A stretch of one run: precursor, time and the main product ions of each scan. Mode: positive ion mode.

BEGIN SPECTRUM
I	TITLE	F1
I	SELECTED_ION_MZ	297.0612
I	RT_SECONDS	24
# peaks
297.0655 = 7%, 295.0720 = 5%, 279.0461 = 11%, 242.9334 = 13%, 211.0225 = 13%
197.0744 = 15%, 182.9975 = 13%, 147.0668 = 12%, 144.1035 = 13%, 134.0246 = 11%
123.0449 = 26%, 106.0356 = 9%, 105.0326 = 100%
END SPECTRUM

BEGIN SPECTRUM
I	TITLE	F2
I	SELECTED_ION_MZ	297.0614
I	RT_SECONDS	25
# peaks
297.0606 = 20%, 278.1080 = 7%, 278.0520 = 8%, 271.0338 = 8%, 254.9811 = 8%
237.0286 = 10%, 221.0011 = 6%, 216.9930 = 6%, 210.9313 = 6%, 171.1113 = 9%
160.0603 = 9%, 151.0918 = 7%, 150.0938 = 7%, 150.0638 = 10%, 113.0256 = 11%
106.0383 = 21%, 105.0331 = 100%, 103.0747 = 13%
END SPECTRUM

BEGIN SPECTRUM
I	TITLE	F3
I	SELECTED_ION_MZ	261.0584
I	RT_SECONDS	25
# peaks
261.0576 = 100%, 228.0905 = 11%, 217.0254 = 7%, 180.9480 = 7%, 172.9675 = 6%
168.0102 = 6%, 141.9670 = 10%, 127.0755 = 7%, 124.0399 = 6%, 109.0309 = 5%
95.0519 = 6%
END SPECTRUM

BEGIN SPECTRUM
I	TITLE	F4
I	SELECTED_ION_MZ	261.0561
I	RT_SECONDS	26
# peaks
261.0575 = 100%, 243.0470 = 6%, 238.9226 = 6%, 230.1047 = 5%, 227.0481 = 5%
217.0208 = 6%, 178.0558 = 8%, 157.0803 = 8%, 111.0387 = 11%
END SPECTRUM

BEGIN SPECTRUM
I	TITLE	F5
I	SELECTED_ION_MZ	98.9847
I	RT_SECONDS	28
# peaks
98.9849 = 100%, 87.5471 = 11%, 87.0043 = 24%
END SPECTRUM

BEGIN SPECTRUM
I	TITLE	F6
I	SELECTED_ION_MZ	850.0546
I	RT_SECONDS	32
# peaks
809.0103 = 29%, 808.0005 = 100%, 769.5689 = 11%, 721.0709 = 8%, 692.0108 = 14%
675.9636 = 7%, 669.0071 = 7%, 635.9651 = 9%, 547.9432 = 9%, 532.2463 = 7%
464.1784 = 8%, 432.9351 = 7%, 412.9535 = 9%, 391.9592 = 9%, 328.0030 = 7%
317.9400 = 16%, 305.9602 = 10%, 286.0158 = 7%, 262.9478 = 9%, 245.9348 = 11%
118.0004 = 14%, 112.9913 = 9%
END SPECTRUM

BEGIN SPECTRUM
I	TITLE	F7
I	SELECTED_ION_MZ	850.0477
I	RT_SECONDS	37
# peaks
809.0051 = 30%, 808.0084 = 100%, 678.0008 = 14%, 626.0547 = 13%, 544.9008 = 8%
543.9623 = 9%, 471.9548 = 17%, 455.9582 = 9%, 451.9725 = 15%, 451.9391 = 10%
449.9666 = 9%, 448.4596 = 9%, 410.0055 = 10%, 368.9773 = 11%, 342.9378 = 10%
289.9519 = 13%, 268.9242 = 14%, 260.0280 = 8%, 245.9376 = 17%, 212.9180 = 8%
187.9481 = 9%, 164.0407 = 8%
END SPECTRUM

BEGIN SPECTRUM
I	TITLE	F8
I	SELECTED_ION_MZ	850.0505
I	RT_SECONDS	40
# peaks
808.9998 = 27%, 808.6973 = 8%, 807.9965 = 100%, 746.0064 = 9%, 720.0747 = 8%
693.9901 = 15%, 693.9168 = 7%, 676.9893 = 7%, 675.9557 = 11%, 653.1547 = 7%
590.7784 = 9%, 413.2149 = 7%, 382.8146 = 8%, 337.9366 = 15%, 337.0387 = 10%
328.8471 = 9%, 297.9255 = 8%, 254.9664 = 8%, 250.9078 = 8%, 177.0540 = 7%
175.9854 = 7%, 145.0297 = 7%
END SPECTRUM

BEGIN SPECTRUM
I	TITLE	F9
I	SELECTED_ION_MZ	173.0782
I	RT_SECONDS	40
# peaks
173.0779 = 100%, 137.0547 = 15%, 132.0054 = 7%, 128.0750 = 9%, 125.9846 = 9%
97.1117 = 10%
END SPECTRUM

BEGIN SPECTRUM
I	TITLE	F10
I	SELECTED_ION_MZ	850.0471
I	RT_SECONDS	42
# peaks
810.0380 = 6%, 809.9737 = 7%, 808.9957 = 20%, 808.0058 = 100%, 675.9858 = 19%
632.9731 = 6%, 627.0936 = 6%, 574.3186 = 6%, 542.7816 = 7%, 523.8967 = 8%
469.9678 = 6%, 359.9007 = 7%, 358.9049 = 5%, 334.9073 = 8%, 320.9560 = 5%
320.9178 = 6%, 319.9294 = 6%, 289.0915 = 7%, 259.9457 = 12%, 246.9221 = 8%
233.0298 = 5%, 207.9633 = 6%
END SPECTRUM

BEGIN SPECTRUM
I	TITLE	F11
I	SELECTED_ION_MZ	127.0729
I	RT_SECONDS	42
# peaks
127.0713 = 100%, 98.9842 = 12%, 84.9585 = 34%
END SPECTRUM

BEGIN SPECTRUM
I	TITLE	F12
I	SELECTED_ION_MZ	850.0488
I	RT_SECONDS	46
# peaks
850.0380 = 24%, 809.0625 = 11%, 808.9937 = 19%, 807.9974 = 100%, 563.9631 = 10%
546.8960 = 10%, 523.9468 = 19%, 482.9915 = 10%, 471.9594 = 16%, 452.9539 = 10%
353.0842 = 10%, 339.9326 = 9%, 320.9134 = 11%, 259.0761 = 8%, 246.9239 = 9%
245.9368 = 15%, 243.9428 = 13%, 242.9276 = 19%, 186.0877 = 14%, 182.9719 = 8%
177.9647 = 13%, 146.0598 = 10%
END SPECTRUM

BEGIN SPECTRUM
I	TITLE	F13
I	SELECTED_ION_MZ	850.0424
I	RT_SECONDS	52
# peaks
850.0307 = 16%, 810.0037 = 15%, 808.9980 = 30%, 807.9921 = 100%, 693.9946 = 9%
655.9960 = 7%, 574.4529 = 12%, 569.6761 = 9%, 543.9897 = 9%, 451.9534 = 7%
439.0005 = 10%, 432.9801 = 10%, 411.9425 = 9%, 372.9965 = 7%, 339.9276 = 6%
317.9287 = 19%, 254.9228 = 12%, 235.9763 = 7%, 226.9978 = 10%, 211.0771 = 6%
177.0574 = 19%, 155.9859 = 9%
END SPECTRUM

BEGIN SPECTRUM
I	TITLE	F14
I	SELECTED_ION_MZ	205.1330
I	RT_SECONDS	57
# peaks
205.1301 = 86%, 202.0358 = 8%, 197.9914 = 14%, 194.9769 = 9%, 191.1407 = 10%
188.0700 = 11%, 177.9565 = 8%, 177.0270 = 8%, 173.9932 = 10%, 161.0812 = 11%
160.0767 = 100%, 143.0025 = 9%, 142.0603 = 8%, 141.9671 = 9%, 134.9739 = 8%
126.9652 = 10%, 121.1058 = 8%, 118.9421 = 7%, 117.0556 = 8%, 115.0534 = 7%
114.9565 = 7%, 105.0377 = 22%
END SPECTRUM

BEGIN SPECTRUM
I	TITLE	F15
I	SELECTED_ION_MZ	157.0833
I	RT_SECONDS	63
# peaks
157.0813 = 100%, 153.0959 = 9%, 144.0229 = 9%, 128.9533 = 12%, 128.0567 = 13%
125.0027 = 5%, 115.9614 = 8%, 114.0093 = 10%, 113.0165 = 11%, 105.0321 = 7%
98.9776 = 12%
END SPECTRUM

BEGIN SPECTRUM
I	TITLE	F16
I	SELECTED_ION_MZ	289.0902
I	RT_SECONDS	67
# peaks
289.0888 = 100%, 285.0104 = 8%, 271.0043 = 8%, 267.0042 = 7%, 266.9816 = 10%
263.0501 = 8%, 244.0539 = 9%, 243.0741 = 14%, 243.0462 = 20%, 218.8645 = 8%
211.0093 = 8%, 179.0265 = 6%, 175.0340 = 8%, 174.2090 = 15%, 169.0460 = 6%
157.0433 = 8%, 149.0080 = 9%, 124.9900 = 6%, 114.9718 = 8%, 105.0338 = 12%
90.0591 = 10%, 88.9904 = 11%
END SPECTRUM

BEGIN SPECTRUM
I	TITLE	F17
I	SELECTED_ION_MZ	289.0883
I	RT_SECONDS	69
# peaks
289.0879 = 100%, 285.0108 = 9%, 281.9033 = 7%, 268.0016 = 9%, 267.0061 = 10%
248.9877 = 7%, 243.0720 = 13%, 243.0456 = 8%, 233.0400 = 12%, 194.9768 = 9%
177.0058 = 16%, 167.9032 = 10%, 158.9980 = 9%, 128.0706 = 8%
END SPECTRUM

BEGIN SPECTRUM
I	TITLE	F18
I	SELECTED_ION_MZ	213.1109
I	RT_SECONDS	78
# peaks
213.1124 = 100%, 199.0960 = 7%, 176.0337 = 6%, 170.0312 = 12%, 162.0036 = 5%
99.0806 = 9%, 84.9638 = 9%
END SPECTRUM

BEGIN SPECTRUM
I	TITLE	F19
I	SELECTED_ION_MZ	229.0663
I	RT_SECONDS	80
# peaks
229.0682 = 100%, 203.0529 = 5%, 185.9854 = 11%, 181.9575 = 13%
END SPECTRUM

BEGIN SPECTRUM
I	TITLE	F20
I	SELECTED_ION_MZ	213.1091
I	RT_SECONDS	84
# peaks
213.1085 = 100%, 201.9944 = 5%, 191.0099 = 6%, 189.9970 = 5%, 179.1050 = 3%
173.0608 = 8%, 168.0939 = 4%, 153.0526 = 12%, 149.0680 = 4%, 143.9981 = 6%
131.0499 = 3%, 91.0527 = 5%, 82.0770 = 6%
END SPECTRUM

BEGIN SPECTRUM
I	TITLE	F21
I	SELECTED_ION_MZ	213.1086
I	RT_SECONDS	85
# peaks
213.1084 = 100%, 195.1355 = 8%, 182.0251 = 6%, 167.0954 = 5%, 153.0857 = 6%
147.0379 = 6%, 145.0139 = 10%, 134.9955 = 8%, 100.0686 = 9%
END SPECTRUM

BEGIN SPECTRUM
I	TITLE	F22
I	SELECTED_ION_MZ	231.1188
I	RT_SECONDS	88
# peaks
231.1195 = 100%, 203.0351 = 14%, 161.0060 = 9%, 158.9953 = 5%, 143.9957 = 10%
129.0541 = 18%, 128.0244 = 11%, 127.0390 = 8%
END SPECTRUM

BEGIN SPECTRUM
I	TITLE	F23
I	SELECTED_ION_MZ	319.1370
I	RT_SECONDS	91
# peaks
319.1356 = 100%, 317.1302 = 3%, 262.1479 = 2%, 261.1300 = 16%, 261.0952 = 2%
193.1470 = 2%, 193.0461 = 4%, 192.9073 = 2%, 172.1002 = 2%, 150.0616 = 2%
149.0464 = 4%, 127.0086 = 4%, 122.0367 = 5%
END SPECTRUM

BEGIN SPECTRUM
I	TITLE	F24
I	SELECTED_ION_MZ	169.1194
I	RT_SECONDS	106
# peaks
169.1213 = 100%, 135.1182 = 8%
END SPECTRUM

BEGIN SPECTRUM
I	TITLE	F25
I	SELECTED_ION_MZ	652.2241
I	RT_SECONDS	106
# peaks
652.2217 = 100%, 649.1542 = 7%, 520.1915 = 14%, 502.1774 = 7%, 484.1609 = 6%
445.0247 = 6%, 400.1355 = 11%, 383.1313 = 6%, 382.1544 = 6%, 382.1285 = 6%
366.1117 = 6%, 358.1264 = 7%, 352.1383 = 6%, 337.0534 = 8%, 301.0690 = 6%
289.0860 = 6%, 273.0681 = 5%, 270.0683 = 6%, 264.0890 = 18%, 247.0606 = 6%
147.0625 = 5%, 105.0195 = 5%
END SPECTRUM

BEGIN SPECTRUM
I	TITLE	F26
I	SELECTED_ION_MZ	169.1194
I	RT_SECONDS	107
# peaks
169.1187 = 100%, 151.0768 = 5%, 125.0886 = 5%, 107.0864 = 10%
END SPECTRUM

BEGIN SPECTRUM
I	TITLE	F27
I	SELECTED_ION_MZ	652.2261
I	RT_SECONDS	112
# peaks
652.2228 = 100%, 520.2135 = 11%, 503.1779 = 15%, 502.1736 = 28%, 487.2005 = 10%
484.1656 = 13%, 466.1514 = 20%, 400.1416 = 20%, 382.1326 = 21%, 365.1018 = 22%
349.1049 = 13%, 340.1373 = 19%, 340.1125 = 11%, 313.0695 = 18%, 271.0569 = 11%
265.0898 = 13%, 264.0857 = 13%, 245.0774 = 13%, 238.1064 = 14%, 221.0803 = 11%
205.0019 = 11%, 121.0285 = 16%
END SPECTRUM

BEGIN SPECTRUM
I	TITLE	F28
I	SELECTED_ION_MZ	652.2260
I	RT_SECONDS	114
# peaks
652.2292 = 100%, 650.1860 = 30%, 649.4947 = 13%, 649.1810 = 42%, 531.1461 = 12%
523.6199 = 12%, 502.1734 = 12%, 406.1141 = 13%, 400.1388 = 22%, 400.1122 = 11%
389.0876 = 11%, 357.1159 = 11%, 350.9778 = 11%, 348.1118 = 33%, 337.0443 = 16%
334.0839 = 14%, 268.0672 = 12%, 206.0816 = 12%, 196.0415 = 13%, 177.0501 = 17%
159.0744 = 13%, 98.9850 = 11%
END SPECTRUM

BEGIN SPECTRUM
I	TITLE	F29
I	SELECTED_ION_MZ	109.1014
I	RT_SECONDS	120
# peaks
109.1010 = 100%, 86.0075 = 7%
END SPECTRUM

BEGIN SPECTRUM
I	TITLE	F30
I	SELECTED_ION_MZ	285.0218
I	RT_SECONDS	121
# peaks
267.1881 = 18%, 265.1103 = 9%, 257.0702 = 7%, 229.0499 = 7%, 219.0920 = 9%
193.1192 = 13%, 178.0582 = 15%, 175.9553 = 12%, 157.0113 = 12%, 156.0104 = 100%
144.9565 = 11%, 130.0177 = 6%, 92.0509 = 10%, 83.0117 = 8%, 78.0365 = 10%
END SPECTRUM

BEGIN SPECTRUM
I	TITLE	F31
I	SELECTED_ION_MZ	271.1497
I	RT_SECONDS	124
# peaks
271.1526 = 100%, 231.1008 = 11%, 173.0983 = 5%, 147.0494 = 7%, 134.0309 = 6%
129.1025 = 6%, 125.0597 = 11%, 99.0832 = 11%
END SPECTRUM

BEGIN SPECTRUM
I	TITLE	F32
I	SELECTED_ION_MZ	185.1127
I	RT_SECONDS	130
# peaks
185.1117 = 26%, 181.9520 = 5%, 175.0997 = 9%, 174.1436 = 16%, 174.0938 = 8%
173.1000 = 100%, 167.1060 = 9%, 164.0927 = 9%, 160.9696 = 12%, 145.0668 = 9%
127.0134 = 10%, 102.9598 = 7%, 92.9495 = 7%
END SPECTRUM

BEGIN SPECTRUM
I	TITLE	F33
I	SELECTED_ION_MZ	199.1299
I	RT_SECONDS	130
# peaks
199.1285 = 100%, 195.0484 = 10%, 183.1411 = 8%, 183.1046 = 13%, 166.9829 = 5%
154.1199 = 8%, 153.1312 = 6%, 146.9753 = 11%, 124.9521 = 9%, 123.0777 = 12%
END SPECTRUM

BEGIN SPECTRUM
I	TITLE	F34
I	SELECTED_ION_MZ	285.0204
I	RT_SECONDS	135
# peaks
285.0233 = 68%, 245.0489 = 3%, 219.1018 = 2%, 177.1173 = 3%, 158.0098 = 4%
157.0140 = 10%, 156.0117 = 100%, 140.0329 = 2%, 108.0442 = 33%, 92.0503 = 10%
END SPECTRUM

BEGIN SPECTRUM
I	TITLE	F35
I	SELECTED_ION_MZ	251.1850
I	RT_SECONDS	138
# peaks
251.1872 = 71%, 244.9902 = 8%, 243.9985 = 7%, 206.0748 = 11%, 194.9929 = 8%
175.1349 = 8%, 162.0954 = 11%, 155.0697 = 6%, 146.0536 = 8%, 136.1158 = 13%
135.0422 = 13%, 118.0930 = 8%, 117.0904 = 100%, 115.0850 = 8%, 115.0663 = 14%
107.0789 = 7%, 106.0661 = 11%, 98.0318 = 10%
END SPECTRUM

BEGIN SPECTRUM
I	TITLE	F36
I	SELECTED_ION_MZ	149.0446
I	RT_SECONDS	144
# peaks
149.0449 = 100%, 135.1416 = 3%, 135.0069 = 3%, 134.0136 = 5%, 133.0142 = 36%
115.0030 = 4%
END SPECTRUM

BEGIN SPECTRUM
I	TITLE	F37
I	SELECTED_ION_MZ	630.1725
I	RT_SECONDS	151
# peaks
630.1789 = 35%, 620.7901 = 9%, 611.1921 = 9%, 483.1092 = 17%, 477.1168 = 10%
476.1168 = 51%, 465.1358 = 46%, 463.1230 = 11%, 449.1517 = 32%, 449.0919 = 9%
431.1362 = 14%, 402.0701 = 9%, 401.0551 = 9%, 377.0585 = 13%, 331.0966 = 33%
318.0782 = 9%, 303.0841 = 100%, 201.0061 = 10%, 177.0547 = 16%, 153.0165 = 36%
147.0661 = 9%, 85.0322 = 11%
END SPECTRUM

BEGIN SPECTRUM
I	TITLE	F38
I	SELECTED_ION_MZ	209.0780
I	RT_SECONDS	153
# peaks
209.0773 = 100%, 207.0185 = 14%, 202.9942 = 8%, 196.0353 = 8%, 194.9825 = 11%
192.0199 = 6%, 191.1396 = 10%, 180.0080 = 8%, 173.0080 = 6%, 171.0475 = 11%
165.1215 = 12%, 162.0457 = 11%, 162.0145 = 8%, 138.0893 = 6%, 135.0783 = 5%
128.0399 = 6%, 127.0365 = 7%, 121.0979 = 10%
END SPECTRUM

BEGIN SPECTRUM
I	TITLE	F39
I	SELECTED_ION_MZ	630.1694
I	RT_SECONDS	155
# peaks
630.1780 = 33%, 627.3739 = 18%, 627.3226 = 34%, 611.2025 = 14%, 569.3199 = 14%
479.1241 = 16%, 476.1152 = 39%, 466.1424 = 15%, 465.1428 = 33%, 450.1472 = 25%
449.1488 = 16%, 395.0616 = 17%, 377.0099 = 14%, 359.0413 = 15%, 341.0296 = 14%
331.0999 = 18%, 318.0696 = 20%, 304.0894 = 31%, 303.0900 = 100%, 153.0147 = 17%
129.0541 = 18%, 85.0320 = 14%
END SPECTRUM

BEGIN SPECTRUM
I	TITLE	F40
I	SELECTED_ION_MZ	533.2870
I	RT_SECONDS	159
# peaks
533.2875 = 100%, 531.1002 = 5%, 498.5060 = 6%, 372.1385 = 7%, 359.0388 = 5%
311.1447 = 6%, 303.0907 = 17%, 293.1357 = 5%, 274.0629 = 5%, 273.1025 = 5%
270.1099 = 6%, 225.1309 = 6%, 215.1040 = 6%, 193.1629 = 8%, 179.0596 = 7%
177.0528 = 12%, 175.0347 = 5%, 166.0598 = 5%, 160.0756 = 11%, 152.9748 = 5%
147.0429 = 9%, 135.0411 = 7%
END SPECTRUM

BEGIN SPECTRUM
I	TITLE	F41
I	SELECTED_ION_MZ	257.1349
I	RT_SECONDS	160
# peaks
257.1361 = 100%, 224.0822 = 10%, 219.0185 = 6%, 149.0856 = 8%, 141.0161 = 12%
127.0466 = 7%
END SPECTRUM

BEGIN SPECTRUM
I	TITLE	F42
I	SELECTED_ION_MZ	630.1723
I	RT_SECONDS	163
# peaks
630.1652 = 34%, 627.3438 = 6%, 611.1987 = 9%, 477.1100 = 6%, 476.1174 = 22%
465.1398 = 11%, 449.1401 = 11%, 431.1323 = 10%, 395.0669 = 11%, 359.0420 = 7%
331.0993 = 17%, 325.0779 = 10%, 304.0919 = 19%, 303.0879 = 100%, 301.0673 = 14%
286.0583 = 8%, 261.0413 = 8%, 192.0122 = 5%, 177.0541 = 11%, 153.0169 = 21%
147.0650 = 9%, 129.0570 = 10%
END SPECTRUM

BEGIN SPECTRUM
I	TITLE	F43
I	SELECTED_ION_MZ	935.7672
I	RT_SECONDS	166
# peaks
686.1707 = 11%, 685.1674 = 18%, 668.1521 = 22%, 667.1566 = 40%, 631.1858 = 14%
630.6747 = 26%, 630.1672 = 32%, 503.0855 = 14%, 476.1172 = 13%, 465.1478 = 17%
449.1470 = 38%, 413.1263 = 9%, 395.0667 = 20%, 377.0512 = 19%, 359.0475 = 15%
331.0659 = 9%, 304.0849 = 24%, 303.0856 = 100%, 195.0315 = 13%, 177.0561 = 12%
153.0142 = 14%, 129.0550 = 9%
END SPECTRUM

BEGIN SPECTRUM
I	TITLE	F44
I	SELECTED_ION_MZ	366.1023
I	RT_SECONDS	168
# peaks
359.0451 = 17%, 344.0877 = 13%, 343.0871 = 94%, 342.0770 = 13%, 335.1183 = 9%
334.0798 = 100%, 326.0722 = 27%, 325.0733 = 76%, 303.3310 = 10%, 303.0818 = 32%
301.0669 = 22%, 287.0553 = 15%, 259.0432 = 14%, 251.0797 = 9%, 219.0217 = 9%
203.0254 = 15%, 201.0042 = 14%, 179.0340 = 13%, 177.0514 = 43%, 154.0132 = 9%
153.0193 = 30%, 110.9760 = 14%
END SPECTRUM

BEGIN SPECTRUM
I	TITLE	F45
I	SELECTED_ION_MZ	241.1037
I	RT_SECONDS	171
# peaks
241.1074 = 100%, 219.0715 = 4%, 193.9995 = 8%, 193.9242 = 7%, 193.0391 = 15%
149.1335 = 5%
END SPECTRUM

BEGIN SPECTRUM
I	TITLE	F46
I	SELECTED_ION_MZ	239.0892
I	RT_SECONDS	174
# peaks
239.0880 = 100%, 215.9965 = 6%, 203.1037 = 9%, 155.1090 = 16%, 152.1172 = 7%
END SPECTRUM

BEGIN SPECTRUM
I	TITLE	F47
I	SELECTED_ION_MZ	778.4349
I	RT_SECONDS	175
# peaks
778.4379 = 100%, 775.1899 = 12%, 761.4210 = 4%, 693.9856 = 5%, 690.3818 = 7%
637.3770 = 5%, 521.3224 = 4%, 520.2805 = 4%, 480.2311 = 7%, 480.2029 = 4%
459.0348 = 5%, 403.0427 = 5%, 334.1908 = 5%, 309.1909 = 5%, 306.1938 = 9%
302.9485 = 4%, 265.1637 = 5%, 237.1415 = 9%, 212.1366 = 7%, 209.1362 = 6%
171.1112 = 4%, 131.0515 = 4%
END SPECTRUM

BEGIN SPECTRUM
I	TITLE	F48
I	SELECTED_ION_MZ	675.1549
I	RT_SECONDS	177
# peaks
675.1591 = 100%, 672.4127 = 7%, 671.4022 = 6%, 627.0560 = 7%, 615.1434 = 10%
565.1028 = 6%, 555.9968 = 9%, 551.1085 = 8%, 519.0902 = 6%, 407.0624 = 6%
369.0695 = 6%, 367.0592 = 5%, 353.0219 = 18%, 350.1394 = 10%, 349.1104 = 8%
341.1507 = 9%, 329.0818 = 14%, 312.0901 = 6%, 282.1446 = 6%, 207.0696 = 6%
167.0687 = 10%, 145.0471 = 6%
END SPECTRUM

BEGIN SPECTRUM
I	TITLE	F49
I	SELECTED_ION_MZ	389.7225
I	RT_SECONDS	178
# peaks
389.7203 = 100%, 354.6983 = 9%, 354.2025 = 29%, 351.2134 = 11%, 340.6994 = 9%
314.0616 = 11%, 305.1913 = 9%, 245.0990 = 8%, 237.0300 = 9%, 235.1425 = 11%
207.0599 = 9%, 195.1133 = 10%, 189.0058 = 8%, 178.0511 = 11%, 169.1010 = 11%
156.9852 = 11%, 141.1021 = 10%, 133.0884 = 10%, 130.0744 = 8%, 127.0458 = 10%
125.0722 = 8%, 86.1011 = 10%
END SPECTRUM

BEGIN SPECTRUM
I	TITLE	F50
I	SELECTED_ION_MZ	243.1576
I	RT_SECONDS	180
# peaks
243.1588 = 100%, 219.9772 = 7%, 208.0502 = 11%, 197.0332 = 7%, 149.0907 = 11%
END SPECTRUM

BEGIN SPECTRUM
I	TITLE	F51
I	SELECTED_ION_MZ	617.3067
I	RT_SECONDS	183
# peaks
617.3051 = 100%, 596.2900 = 6%, 569.6820 = 6%, 560.1340 = 5%, 509.1092 = 6%
459.0983 = 5%, 325.1001 = 5%, 271.0549 = 5%, 261.1066 = 5%, 251.0130 = 5%
205.1288 = 6%, 194.0763 = 5%, 180.1574 = 5%, 177.0551 = 16%, 175.1134 = 6%
173.1032 = 8%, 163.0778 = 5%, 151.0330 = 5%, 147.1173 = 5%, 146.1019 = 5%
125.0621 = 6%, 119.0878 = 5%
END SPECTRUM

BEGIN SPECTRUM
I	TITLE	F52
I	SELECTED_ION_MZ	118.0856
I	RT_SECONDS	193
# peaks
118.0857 = 100%, 78.9859 = 10%, 76.9345 = 12%
END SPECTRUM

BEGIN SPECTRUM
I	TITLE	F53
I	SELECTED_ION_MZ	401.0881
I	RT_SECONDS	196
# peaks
401.0826 = 18%, 399.2387 = 19%, 383.0857 = 13%, 365.2410 = 15%, 363.0936 = 12%
355.1562 = 12%, 353.0613 = 12%, 352.0623 = 16%, 348.0791 = 14%, 347.0775 = 13%
342.1280 = 14%, 339.1899 = 12%, 339.0797 = 13%, 279.0547 = 37%, 265.1613 = 15%
234.0511 = 15%, 228.1501 = 12%, 177.0594 = 31%, 175.0126 = 16%, 153.0958 = 15%
150.0527 = 12%, 105.0328 = 100%
END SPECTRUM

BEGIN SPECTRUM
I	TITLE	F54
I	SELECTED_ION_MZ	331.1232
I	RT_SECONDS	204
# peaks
331.1231 = 100%, 329.2182 = 11%, 329.1807 = 7%, 288.1050 = 8%, 265.1136 = 7%
250.0939 = 33%, 211.0745 = 11%, 205.0265 = 7%, 187.0784 = 12%, 179.0767 = 13%
174.9846 = 8%, 171.0737 = 12%, 165.1250 = 7%, 157.0784 = 11%, 156.0322 = 9%
142.0766 = 8%, 141.0601 = 14%, 117.0376 = 12%, 91.0444 = 9%, 81.0657 = 8%
END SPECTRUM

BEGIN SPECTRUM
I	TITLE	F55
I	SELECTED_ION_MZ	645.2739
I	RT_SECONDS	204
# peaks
645.2706 = 100%, 643.2709 = 3%, 642.7580 = 5%, 614.9596 = 3%, 483.2285 = 15%
454.0947 = 3%, 381.2256 = 4%, 377.2853 = 4%, 359.2817 = 3%, 331.1240 = 5%
287.0552 = 3%, 277.0480 = 3%, 260.1209 = 3%, 250.0944 = 6%, 211.1361 = 3%
193.0958 = 3%, 181.0454 = 3%, 178.0531 = 3%, 177.0637 = 4%, 145.0550 = 4%
137.0966 = 2%, 128.9895 = 3%
END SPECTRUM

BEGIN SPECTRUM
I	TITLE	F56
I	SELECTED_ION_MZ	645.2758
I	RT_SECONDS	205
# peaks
645.2751 = 100%, 600.3803 = 4%, 547.5787 = 4%, 485.0674 = 4%, 483.2228 = 9%
447.5138 = 5%, 421.1268 = 6%, 417.1551 = 4%, 401.0821 = 4%, 367.0386 = 4%
356.2148 = 4%, 296.9998 = 4%, 284.1194 = 4%, 271.1497 = 4%, 257.0370 = 4%
231.0319 = 5%, 192.1128 = 5%, 181.0588 = 4%, 177.0461 = 6%, 137.0587 = 4%
121.0646 = 5%, 102.0396 = 4%
END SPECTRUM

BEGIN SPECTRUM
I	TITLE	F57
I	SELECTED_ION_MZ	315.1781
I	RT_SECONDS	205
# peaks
315.1751 = 100%, 313.2765 = 7%, 313.1597 = 10%, 311.0225 = 5%, 301.0809 = 6%
300.0752 = 12%, 293.0209 = 6%, 285.0396 = 8%, 279.0112 = 12%, 277.0640 = 6%
260.9829 = 6%, 257.0922 = 5%, 255.1575 = 6%, 244.0345 = 9%, 241.1487 = 10%
220.9379 = 9%, 178.0475 = 7%, 147.1031 = 7%, 147.0257 = 6%, 105.0322 = 15%
81.0378 = 4%, 79.0574 = 8%
END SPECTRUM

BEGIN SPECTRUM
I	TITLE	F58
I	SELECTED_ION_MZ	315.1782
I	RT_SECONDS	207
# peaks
315.1776 = 100%, 309.1262 = 3%, 306.1289 = 4%, 302.1653 = 4%, 295.2114 = 3%
283.1375 = 3%, 282.0762 = 4%, 265.8137 = 5%, 257.1090 = 6%, 252.1329 = 4%
241.0256 = 5%, 235.1777 = 4%, 232.0824 = 4%, 231.0690 = 5%, 219.0168 = 3%
202.0965 = 3%, 192.0787 = 3%, 178.9958 = 4%, 177.0535 = 11%, 149.0582 = 10%
147.0269 = 4%, 105.0311 = 4%
END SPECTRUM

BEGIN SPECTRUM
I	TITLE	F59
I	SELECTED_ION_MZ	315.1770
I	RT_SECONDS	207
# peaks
315.1769 = 100%, 313.1992 = 3%, 313.1545 = 4%, 296.9892 = 4%, 292.0690 = 4%
287.0945 = 5%, 257.0465 = 3%, 256.0401 = 4%, 251.1124 = 5%, 246.0328 = 3%
211.9346 = 4%, 206.9955 = 4%, 192.9922 = 8%, 178.0566 = 4%, 177.0573 = 13%
145.0486 = 6%, 145.0254 = 5%, 140.9861 = 4%, 127.0369 = 4%, 123.0447 = 4%
109.0952 = 4%, 105.0299 = 6%
END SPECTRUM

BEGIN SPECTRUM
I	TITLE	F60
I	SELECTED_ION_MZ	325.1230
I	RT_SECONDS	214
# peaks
325.1249 = 100%, 316.1561 = 8%, 309.1495 = 10%, 306.1402 = 14%, 301.0793 = 7%
289.2532 = 8%, 271.2428 = 8%, 257.0985 = 7%, 248.1078 = 7%, 226.1171 = 9%
224.9931 = 7%, 221.0558 = 7%, 214.9401 = 7%, 213.0724 = 7%, 209.1513 = 6%
193.9470 = 7%, 191.0159 = 7%, 177.0548 = 8%, 173.1051 = 10%, 121.0954 = 7%
93.0713 = 7%, 84.0806 = 10%
END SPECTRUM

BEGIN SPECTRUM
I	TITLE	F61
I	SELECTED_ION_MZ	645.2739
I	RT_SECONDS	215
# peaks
645.2794 = 100%, 642.7726 = 8%, 639.6964 = 4%, 620.3760 = 4%, 541.2684 = 4%
487.0908 = 5%, 483.2163 = 22%, 452.1987 = 5%, 393.1055 = 6%, 280.0855 = 7%
271.1111 = 4%, 252.1298 = 5%, 248.0420 = 5%, 221.9859 = 4%, 207.0201 = 4%
187.0586 = 4%, 177.0550 = 8%, 171.1150 = 5%, 162.0643 = 5%, 152.0712 = 5%
145.0279 = 4%, 135.0461 = 7%
END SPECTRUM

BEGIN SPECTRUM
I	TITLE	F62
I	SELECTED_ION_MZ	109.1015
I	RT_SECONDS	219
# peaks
109.1021 = 100%, 98.5121 = 37%, 98.0130 = 4%
END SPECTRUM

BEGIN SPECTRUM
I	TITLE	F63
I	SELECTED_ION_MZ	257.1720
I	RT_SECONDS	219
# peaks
257.1714 = 100%, 252.0742 = 5%, 244.0443 = 8%, 235.0715 = 6%, 204.9806 = 5%
170.9122 = 5%, 168.9550 = 8%, 125.0974 = 8%
END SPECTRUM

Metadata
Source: Citrus sinensis
Mass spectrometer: maXis 4G
Study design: Leaf tissues from one branch of a Bridal Sachet sweet orange plant were sampled for a 3D leaf metabolite mapping experiment. Healthy and HLB (citrus greening)-infected plants were sampled.
Extract: ethanol (100%)
Material: leaf
Study: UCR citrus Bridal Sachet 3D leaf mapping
